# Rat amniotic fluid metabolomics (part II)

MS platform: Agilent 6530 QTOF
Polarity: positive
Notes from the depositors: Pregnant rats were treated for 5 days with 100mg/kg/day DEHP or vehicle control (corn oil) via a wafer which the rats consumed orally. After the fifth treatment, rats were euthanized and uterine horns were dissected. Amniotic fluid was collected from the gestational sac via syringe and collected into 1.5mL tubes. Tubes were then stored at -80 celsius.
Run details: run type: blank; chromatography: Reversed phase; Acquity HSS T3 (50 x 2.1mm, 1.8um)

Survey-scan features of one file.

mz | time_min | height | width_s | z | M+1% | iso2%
775.505 | 22.56 | 4.3e3 | 3 | 1 | 74 | -
998.691 | 22.56 | 3.9e3 | 4 | - | - | -
816.539 | 22.56 | 2.3e4 | 3 | 1 | 55 | -
311.155 | 22.56 | 2.2e4 | 4 | 1 | 29 | 37
339.187 | 22.56 | 1.2e4 | 4 | - | - | -
558.367 | 22.56 | 1.2e4 | 6 | - | - | -
399.308 | 22.56 | 1.1e4 | 2 | - | - | -
554.856 | 22.56 | 1.0e4 | 3 | 2 | 105 | -
417.297 | 22.56 | 9.0e3 | 9 | 1 | 34 | -
167.607 | 22.56 | 8.2e3 | 4 | 2 | 27 | -
299.198 | 22.56 | 7.6e3 | 4 | - | - | -
610.574 | 22.56 | 7.1e3 | 3 | 1 | 44 | -
681.441 | 22.56 | 7.1e3 | 2 | 2 | 74 | -
336.184 | 22.56 | 5.8e3 | 3 | - | - | -
549.858 | 22.56 | 5.6e3 | 3 | - | - | -
834.513 | 22.56 | 5.4e3 | 3 | - | - | -
822.548 | 22.56 | 4.6e3 | 2 | - | - | -
537.860 | 22.56 | 4.5e3 | 6 | - | - | -
356.174 | 22.56 | 4.5e3 | 3 | - | - | -
507.835 | 22.56 | 4.2e3 | 3 | - | - | -
478.815 | 22.56 | 3.8e3 | 3 | - | - | -
297.277 | 22.56 | 3.7e3 | 3 | - | - | -
309.221 | 22.56 | 3.6e3 | 7 | - | - | -
351.242 | 22.57 | 1.7e4 | 3 | - | - | -
537.387 | 22.57 | 9.9e3 | 4 | - | - | -
255.232 | 22.57 | 9.5e3 | 2 | - | - | -
521.366 | 22.57 | 6.8e3 | 6 | - | - | -
350.178 | 22.57 | 6.5e3 | 4 | - | - | -
476.344 | 22.57 | 6.2e3 | 9 | - | - | -
622.394 | 22.57 | 6.1e3 | 3 | 2 | 59 | -
538.381 | 22.57 | 5.0e3 | 3 | - | - | -
839.565 | 22.57 | 4.8e3 | 3 | - | - | -
336.256 | 22.57 | 4.4e3 | 4 | - | - | -
57.071 | 22.57 | 4.3e3 | 5 | - | - | -
287.664 | 22.57 | 4.0e3 | 5 | - | - | -
672.420 | 22.58 | 1.9e4 | 4 | 1 | 47 | 16
575.408 | 22.58 | 1.9e4 | 4 | 1 | 34 | -
360.710 | 22.58 | 1.6e4 | 4 | 2 | 47 | -
636.590 | 22.58 | 1.5e4 | 4 | 1 | 47 | 12
494.363 | 22.58 | 1.1e4 | 5 | 1 | 40 | -
413.303 | 22.58 | 8.7e3 | 4 | - | - | -
481.349 | 22.58 | 8.7e3 | 2 | - | - | -
344.697 | 22.58 | 6.5e3 | 4 | - | - | -
522.596 | 22.58 | 5.6e3 | 4 | - | - | -
323.233 | 22.58 | 3.9e3 | 4 | - | - | -
516.366 | 22.59 | 1.5e4 | 4 | - | - | -
517.379 | 22.59 | 1.4e4 | 7 | - | - | -
400.777 | 22.59 | 1.3e4 | 3 | 2 | 52 | -
619.439 | 22.59 | 1.2e4 | 3 | - | - | -
663.461 | 22.59 | 1.0e4 | 3 | - | - | -
577.394 | 22.59 | 8.2e3 | 11 | 1 | 49 | -
598.371 | 22.59 | 5.6e3 | 3 | - | - | -
751.513 | 22.59 | 5.2e3 | 3 | - | - | -
795.535 | 22.59 | 4.1e3 | 2 | - | - | -
708.486 | 22.59 | 4.1e3 | 2 | - | - | -
613.426 | 22.59 | 3.8e3 | 3 | - | - | -
185.119 | 22.60 | 1.2e4 | 3 | - | - | -
322.209 | 22.60 | 1.1e4 | 2 | - | - | -
527.352 | 22.60 | 9.5e3 | 2 | 2 | 78 | -
321.241 | 22.60 | 8.5e3 | 3 | - | - | -
563.423 | 22.60 | 8.3e3 | 2 | - | - | -
501.354 | 22.60 | 7.5e3 | 5 | 1 | 50 | -
466.332 | 22.60 | 6.3e3 | 4 | - | - | -
438.803 | 22.60 | 5.8e3 | 2 | - | - | -
446.801 | 22.60 | 5.3e3 | 4 | - | - | -
519.847 | 22.60 | 3.9e3 | 2 | - | - | -
463.340 | 22.61 | 1.8e4 | 4 | - | - | -
493.367 | 22.61 | 1.7e4 | 2 | - | - | -
287.236 | 22.61 | 1.5e4 | 2 | - | - | -
305.260 | 22.61 | 1.5e4 | 3 | - | - | -
286.229 | 22.61 | 1.0e4 | 2 | - | - | -
633.465 | 22.61 | 9.9e3 | 8 | - | - | -
662.606 | 22.61 | 9.2e3 | 3 | 1 | 65 | -
558.371 | 22.61 | 8.2e3 | 3 | - | - | -
551.365 | 22.61 | 8.1e3 | 6 | - | - | -
281.244 | 22.61 | 6.5e3 | 3 | - | - | -
160.617 | 22.61 | 6.1e3 | 2 | - | - | -
629.436 | 22.61 | 6.1e3 | 4 | - | - | -
429.304 | 22.61 | 6.0e3 | 8 | - | - | -
638.407 | 22.61 | 5.6e3 | 3 | 1 | 61 | -
366.237 | 22.61 | 5.3e3 | 4 | - | - | -
365.266 | 22.61 | 5.1e3 | 3 | - | - | -
447.321 | 22.61 | 4.9e3 | 3 | - | - | -
579.408 | 22.61 | 4.9e3 | 4 | - | - | -
95.086 | 22.61 | 4.5e3 | 2 | - | - | -
593.371 | 22.61 | 3.9e3 | 7 | - | - | -
206.632 | 22.61 | 3.8e3 | 12 | - | - | -
499.339 | 22.61 | 3.7e3 | 6 | - | - | -
540.498 | 22.61 | 2.3e4 | 3 | - | - | -
99.969 | 22.61 | 1.8e4 | 12 | - | - | -
168.983 | 22.61 | 1.1e4 | 14 | - | - | -
379.282 | 22.61 | 9.2e3 | 2 | - | - | -
455.314 | 22.61 | 8.0e3 | 3 | - | - | -
403.287 | 22.61 | 7.8e3 | 3 | - | - | -
281.175 | 22.61 | 7.2e3 | 3 | - | - | -
541.857 | 22.61 | 4.0e3 | 6 | - | - | -
535.848 | 22.62 | 1.1e4 | 6 | - | - | -
422.300 | 22.62 | 6.5e3 | 4 | - | - | -
447.799 | 22.62 | 4.8e3 | 6 | - | - | -
454.806 | 22.62 | 4.8e3 | 2 | - | - | -
536.858 | 22.62 | 3.8e3 | 4 | - | - | -
422.796 | 22.62 | 3.8e3 | 5 | - | - | -
311.163 | 22.63 | 2.5e4 | 4 | 2 | 36 | -
608.325 | 22.63 | 2.2e4 | 4 | 1 | 33 | -
554.334 | 22.63 | 1.9e4 | 4 | 2 | 48 | -
291.648 | 22.63 | 1.5e4 | 4 | 2 | 31 | -
312.162 | 22.63 | 1.1e4 | 5 | 2 | 36 | -
283.660 | 22.63 | 9.4e3 | 4 | - | - | -
260.641 | 22.63 | 8.5e3 | 4 | - | - | -
797.027 | 22.63 | 6.0e3 | 2 | 2 | 111 | -
549.668 | 22.63 | 5.1e3 | 2 | 3 | 91 | -
808.536 | 22.64 | 1.1e4 | 5 | - | - | -
807.523 | 22.64 | 4.5e3 | 5 | - | - | -
813.013 | 22.64 | 4.5e3 | 3 | 2 | 84 | -
814.011 | 22.65 | 1.7e4 | 3 | 2 | 88 | -
550.833 | 22.65 | 4.7e3 | 2 | - | - | -
553.830 | 22.66 | 1.2e4 | 4 | - | - | -
784.001 | 22.66 | 1.0e4 | 4 | 2 | 89 | -
551.833 | 22.66 | 3.8e3 | 3 | - | - | -
808.030 | 22.67 | 1.4e4 | 4 | 1 | 44 | -
545.842 | 22.67 | 4.7e3 | 4 | - | - | -
980.638 | 22.67 | 4.5e3 | 2 | - | - | -
329.248 | 22.68 | 2.7e4 | 3 | 1 | 24 | -
367.196 | 22.68 | 1.7e4 | 3 | - | - | -
537.865 | 22.68 | 1.1e4 | 3 | 1 | 31 | -
172.102 | 22.68 | 7.3e3 | 2 | - | - | -
385.168 | 22.68 | 6.9e3 | 2 | - | - | -
664.622 | 22.68 | 5.9e3 | 4 | 1 | 51 | -
619.294 | 22.68 | 5.9e3 | 5 | - | - | -
706.454 | 22.68 | 5.6e3 | 2 | 1 | 47 | -
890.555 | 22.68 | 5.4e3 | 3 | - | - | -
550.630 | 22.68 | 5.2e3 | 2 | - | - | -
541.864 | 22.68 | 4.7e3 | 4 | - | - | -
501.839 | 22.68 | 4.4e3 | 3 | - | - | -
592.873 | 22.68 | 3.9e3 | 4 | - | - | -
968.637 | 22.68 | 3.8e3 | 2 | - | - | -
459.808 | 22.69 | 2.8e4 | 3 | 2 | 63 | -
361.169 | 22.69 | 1.9e4 | 3 | - | - | -
866.554 | 22.69 | 1.2e4 | 3 | 1 | 51 | -
647.438 | 22.69 | 1.1e4 | 5 | 1 | 50 | -
694.459 | 22.69 | 8.0e3 | 3 | 2 | 51 | -
514.846 | 22.69 | 5.9e3 | 4 | - | - | -
860.533 | 22.69 | 4.9e3 | 4 | - | - | -
503.826 | 22.69 | 4.6e3 | 5 | - | - | -
423.780 | 22.69 | 4.1e3 | 3 | - | - | -
491.821 | 22.69 | 3.7e3 | 3 | - | - | -
862.539 | 22.69 | 3.7e3 | 3 | - | - | -
623.432 | 22.70 | 2.8e4 | 3 | 1 | 46 | 16
530.364 | 22.70 | 2.3e4 | 3 | - | - | -
675.484 | 22.70 | 1.7e4 | 3 | - | - | -
385.277 | 22.70 | 1.6e4 | 3 | 1 | 24 | -
598.297 | 22.70 | 1.1e4 | 2 | - | - | -
363.292 | 22.70 | 1.1e4 | 3 | - | - | -
287.235 | 22.70 | 6.6e3 | 3 | - | - | -
693.457 | 22.70 | 5.5e3 | 4 | - | - | -
198.128 | 22.70 | 4.7e3 | 3 | - | - | -
986.692 | 22.70 | 4.3e3 | 2 | - | - | -
526.839 | 22.70 | 4.3e3 | 4 | - | - | -
714.437 | 22.70 | 3.9e3 | 2 | - | - | -
528.362 | 22.70 | 3.7e3 | 4 | - | - | -
846.553 | 22.70 | 3.6e3 | 4 | - | - | -
717.455 | 22.70 | 3.6e3 | 2 | - | - | -
496.348 | 22.71 | 2.3e4 | 5 | - | - | -
461.345 | 22.71 | 1.9e4 | 2 | - | - | -
475.344 | 22.71 | 1.2e4 | 4 | - | - | -
501.362 | 22.71 | 1.2e4 | 2 | - | - | -
263.236 | 22.71 | 1.2e4 | 4 | 1 | 20 | -
285.222 | 22.71 | 1.0e4 | 2 | - | - | -
848.569 | 22.71 | 9.7e3 | 3 | 1 | 62 | -
604.311 | 22.71 | 9.0e3 | 3 | - | - | -
267.267 | 22.71 | 8.9e3 | 2 | - | - | -
493.374 | 22.71 | 8.3e3 | 3 | - | - | -
357.298 | 22.71 | 7.0e3 | 3 | - | - | -
431.317 | 22.71 | 6.8e3 | 5 | - | - | -
283.277 | 22.71 | 6.6e3 | 4 | - | - | -
419.317 | 22.71 | 6.6e3 | 5 | - | - | -
502.358 | 22.71 | 6.2e3 | 4 | - | - | -
421.332 | 22.71 | 6.0e3 | 11 | - | - | -
730.466 | 22.71 | 5.6e3 | 4 | - | - | -
330.166 | 22.71 | 5.2e3 | 5 | - | - | -
872.561 | 22.71 | 5.1e3 | 5 | 1 | 67 | -
606.314 | 22.71 | 4.5e3 | 3 | - | - | -
690.448 | 22.71 | 4.2e3 | 2 | - | - | -
409.327 | 22.71 | 4.2e3 | 3 | - | - | -
686.439 | 22.71 | 4.2e3 | 8 | - | - | -
299.257 | 22.71 | 4.0e3 | 3 | - | - | -
580.877 | 22.71 | 3.8e3 | 6 | - | - | -
480.336 | 22.71 | 3.6e3 | 2 | - | - | -
507.365 | 22.71 | 2.3e4 | 5 | - | - | -
519.384 | 22.71 | 2.3e4 | 3 | - | - | -
325.212 | 22.71 | 2.2e4 | 5 | - | - | -
575.397 | 22.71 | 2.0e4 | 4 | 1 | 33 | 101
698.437 | 22.71 | 2.0e4 | 3 | - | - | -
443.315 | 22.71 | 1.8e4 | 6 | 1 | 35 | -
505.349 | 22.71 | 1.5e4 | 8 | - | - | -
503.353 | 22.71 | 1.5e4 | 3 | - | - | -
304.260 | 22.71 | 1.3e4 | 5 | - | - | -
538.402 | 22.71 | 1.3e4 | 3 | - | - | -
435.309 | 22.71 | 1.2e4 | 3 | - | - | -
529.348 | 22.71 | 1.1e4 | 5 | - | - | -
